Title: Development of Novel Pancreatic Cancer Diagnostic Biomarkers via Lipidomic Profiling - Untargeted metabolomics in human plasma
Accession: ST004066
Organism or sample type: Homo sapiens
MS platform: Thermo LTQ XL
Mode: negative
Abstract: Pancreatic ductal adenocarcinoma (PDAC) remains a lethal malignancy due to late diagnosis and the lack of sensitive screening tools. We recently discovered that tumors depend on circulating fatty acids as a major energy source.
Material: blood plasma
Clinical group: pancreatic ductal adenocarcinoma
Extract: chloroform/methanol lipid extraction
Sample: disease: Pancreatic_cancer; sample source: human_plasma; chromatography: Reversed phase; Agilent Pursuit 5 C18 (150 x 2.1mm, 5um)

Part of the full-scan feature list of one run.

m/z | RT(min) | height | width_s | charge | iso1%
816.570 | 7.60 | 1.2e4 | 5 | - | -
775.592 | 7.66 | 6.4e4 | 6 | 1 | 46
838.592 | 7.66 | 1.0e4 | 4 | - | -
778.556 | 7.71 | 1.8e4 | 6 | - | -
878.587 | 7.74 | 2.4e4 | 8 | 1 | 59
804.572 | 7.82 | 9.2e4 | 11 | 1 | 49
801.607 | 7.85 | 5.3e3 | 5 | - | -
854.587 | 7.96 | 5.9e4 | 10 | 1 | 51
91.004 | 7.98 | 1.0e4 | 43 | - | -
218.971 | 8.03 | 7.7e3 | 10 | - | -
158.978 | 8.03 | 7.2e3 | 7 | - | -
250.144 | 8.12 | 9.5e3 | 43 | - | -
102.975 | 8.15 | 2.0e4 | 10 | - | -
830.586 | 8.17 | 8.9e4 | 20 | 1 | 49
172.966 | 8.36 | 8.5e3 | 25 | - | -
316.946 | 8.37 | 3.6e4 | 8 | - | -
384.934 | 8.37 | 9.2e3 | 4 | - | -
248.959 | 8.39 | 9.4e4 | 10 | - | -
102.957 | 8.40 | 1.4e4 | 8 | - | -
750.540 | 8.43 | 2.0e4 | 9 | 1 | 49
250.143 | 8.51 | 9.1e3 | 8 | - | -
856.602 | 8.52 | 4.6e4 | 14 | 1 | 59
609.554 | 8.66 | 1.0e4 | 5 | - | -
790.591 | 8.66 | 9.4e3 | 7 | - | -
180.972 | 8.70 | 1.3e5 | 19 | - | -
174.955 | 8.70 | 1.1e4 | 10 | - | -
248.959 | 8.72 | 1.6e5 | 15 | - | -
316.946 | 8.72 | 7.3e4 | 13 | - | -
384.933 | 8.72 | 2.4e4 | 11 | - | -
157.011 | 8.72 | 1.6e4 | 44 | - | -
238.930 | 8.73 | 1.4e4 | 8 | - | -
102.957 | 8.76 | 2.0e4 | 16 | - | -
113.989 | 8.76 | 1.2e4 | 36 | - | -
139.007 | 8.76 | 9.3e3 | 7 | - | -
871.611 | 8.86 | 8.7e3 | 4 | - | -
803.624 | 8.87 | 5.9e4 | 10 | 1 | 49
110.984 | 8.93 | 3.7e4 | 29 | - | -
343.993 | 8.93 | 1.7e4 | 51 | - | -
118.992 | 8.93 | 1.6e4 | 37 | - | -
139.007 | 8.93 | 1.3e4 | 25 | - | -
172.966 | 8.93 | 1.1e4 | 19 | - | -
162.982 | 8.94 | 2.6e4 | 153 | - | -
218.971 | 8.94 | 2.1e4 | 64 | - | -
250.144 | 8.94 | 1.4e4 | 18 | - | -
832.602 | 9.06 | 3.8e4 | 15 | 1 | 48
829.639 | 9.06 | 3.2e4 | 24 | 1 | 52
857.660 | 9.15 | 8.2e3 | 4 | - | -
855.655 | 9.19 | 5.5e4 | 15 | 1 | 49
638.570 | 9.23 | 1.0e4 | 5 | - | -
249.963 | 9.43 | 1.0e4 | 11 | - | -
170.944 | 9.50 | 1.1e4 | 11 | - | -
664.585 | 9.53 | 1.0e4 | 4 | - | -
690.600 | 9.56 | 1.5e4 | 7 | - | -
118.992 | 9.59 | 1.2e4 | 10 | - | -
817.639 | 9.63 | 1.9e4 | 10 | 1 | 45
112.985 | 9.74 | 7.3e5 | 67 | - | -
118.992 | 9.74 | 1.2e4 | 5 | - | -
170.944 | 9.74 | 9.6e3 | 5 | - | -
249.962 | 9.74 | 9.5e3 | 10 | - | -
452.921 | 9.77 | 1.5e4 | 32 | - | -
843.656 | 9.90 | 2.9e4 | 15 | 1 | 53
113.989 | 10.06 | 1.7e4 | 67 | - | -
249.963 | 10.06 | 1.3e4 | 17 | - | -
104.954 | 10.06 | 1.3e4 | 22 | - | -
102.957 | 10.10 | 3.7e4 | 58 | - | -
129.975 | 10.10 | 1.8e4 | 57 | - | -
248.959 | 10.13 | 2.6e5 | 61 | - | -
180.972 | 10.13 | 1.9e5 | 63 | - | -
316.946 | 10.13 | 1.3e5 | 60 | - | -
452.921 | 10.13 | 2.0e4 | 19 | - | -
157.011 | 10.15 | 1.9e4 | 65 | - | -
306.918 | 10.15 | 1.8e4 | 56 | - | -
174.955 | 10.17 | 2.1e4 | 63 | - | -
238.931 | 10.18 | 2.8e4 | 58 | - | -
384.933 | 10.20 | 5.1e4 | 57 | - | -
170.944 | 10.20 | 1.3e4 | 16 | - | -
242.943 | 10.20 | 1.0e4 | 6 | - | -
118.992 | 10.33 | 1.3e4 | 18 | - | -
250.144 | 10.39 | 1.1e4 | 5 | - | -
139.007 | 10.39 | 8.7e3 | 14 | - | -
857.670 | 10.40 | 7.1e4 | 33 | 1 | 49
831.654 | 10.40 | 4.9e4 | 16 | 1 | 48
110.984 | 10.40 | 3.2e4 | 20 | - | -
859.676 | 10.47 | 1.2e4 | 11 | - | -
218.971 | 10.56 | 1.7e4 | 32 | - | -
118.992 | 10.76 | 1.0e4 | 10 | - | -
692.616 | 10.95 | 3.3e4 | 11 | - | -
666.600 | 10.95 | 2.7e4 | 11 | - | -
170.944 | 10.96 | 1.8e4 | 27 | - | -
692.617 | 11.25 | 2.0e4 | 10 | - | -
249.963 | 11.25 | 1.5e4 | 24 | - | -
104.954 | 11.25 | 1.5e4 | 20 | - | -
110.984 | 11.43 | 1.7e4 | 21 | - | -
845.670 | 11.46 | 4.2e4 | 15 | 1 | 44
680.617 | 11.91 | 2.2e4 | 10 | - | -
238.931 | 12.21 | 6.4e4 | 48 | - | -
102.957 | 12.21 | 6.1e4 | 50 | - | -
306.917 | 12.21 | 4.3e4 | 47 | - | -
129.975 | 12.21 | 3.9e4 | 46 | - | -
162.982 | 12.21 | 2.7e4 | 43 | - | -
170.944 | 12.21 | 2.6e4 | 50 | - | -
374.905 | 12.21 | 2.1e4 | 27 | - | -
104.954 | 12.21 | 2.1e4 | 37 | - | -
240.928 | 12.21 | 2.1e4 | 13 | - | -
384.933 | 12.22 | 1.2e5 | 48 | - | -
452.920 | 12.22 | 4.6e4 | 44 | - | -
249.963 | 12.22 | 2.2e4 | 54 | - | -
218.971 | 12.51 | 1.4e4 | 18 | - | -
859.686 | 12.53 | 4.3e4 | 18 | 1 | 57
110.984 | 12.56 | 2.0e4 | 22 | - | -
694.631 | 13.07 | 5.1e4 | 15 | 1 | 48
374.905 | 14.45 | 2.5e4 | 52 | - | -
240.927 | 14.79 | 1.8e4 | 9 | - | -
157.011 | 15.83 | 3.7e4 | 115 | - | -
104.954 | 15.83 | 3.3e4 | 120 | - | -
249.963 | 15.91 | 2.0e4 | 191 | - | -
240.927 | 15.95 | 2.1e4 | 11 | - | -
306.918 | 15.97 | 6.1e4 | 104 | - | -
170.944 | 15.97 | 3.4e4 | 199 | - | -
374.905 | 15.97 | 3.2e4 | 85 | - | -
249.963 | 16.02 | 2.1e4 | 41 | - | -
240.928 | 16.45 | 1.7e4 | 15 | - | -
104.954 | 16.70 | 2.6e4 | 38 | - | -
113.989 | 16.70 | 2.3e4 | 51 | - | -
249.963 | 16.82 | 1.9e4 | 10 | - | -
139.007 | 17.16 | 2.5e4 | 26 | - | -
343.993 | 17.32 | 3.1e4 | 15 | - | -
316.946 | 17.44 | 4.5e5 | 30 | - | -
384.933 | 17.44 | 1.9e5 | 31 | - | -
452.921 | 17.44 | 8.2e4 | 27 | - | -
113.989 | 17.47 | 3.4e4 | 18 | - | -
158.978 | 17.56 | 1.7e5 | 6 | - | -
226.965 | 17.56 | 1.3e5 | 7 | - | -
294.952 | 17.56 | 6.3e4 | 8 | - | -
128.975 | 17.67 | 9.5e4 | 35 | - | -
218.971 | 17.81 | 4.2e4 | 22 | - | -
178.957 | 17.84 | 4.0e4 | 16 | - | -
343.993 | 18.10 | 6.0e4 | 55 | - | -
162.982 | 18.10 | 5.0e4 | 39 | - | -
140.986 | 18.26 | 4.3e4 | 5 | - | -
89.024 | 18.55 | 5.1e4 | 3 | - | -
89.024 | 18.76 | 4.7e4 | 5 | - | -
140.986 | 18.83 | 7.8e4 | 27 | - | -
162.982 | 18.83 | 7.1e4 | 29 | - | -
89.024 | 19.04 | 4.7e4 | 3 | - | -
91.004 | 19.19 | 2.3e5 | 6 | - | -
89.024 | 19.58 | 7.2e4 | 11 | - | -
91.004 | 19.75 | 2.6e5 | 4 | - | -
170.944 | 19.75 | 8.1e4 | 128 | - | -
306.918 | 19.75 | 8.1e4 | 132 | - | -
162.982 | 19.75 | 7.4e4 | 43 | - | -
162.982 | 19.87 | 4.5e4 | 6 | - | -
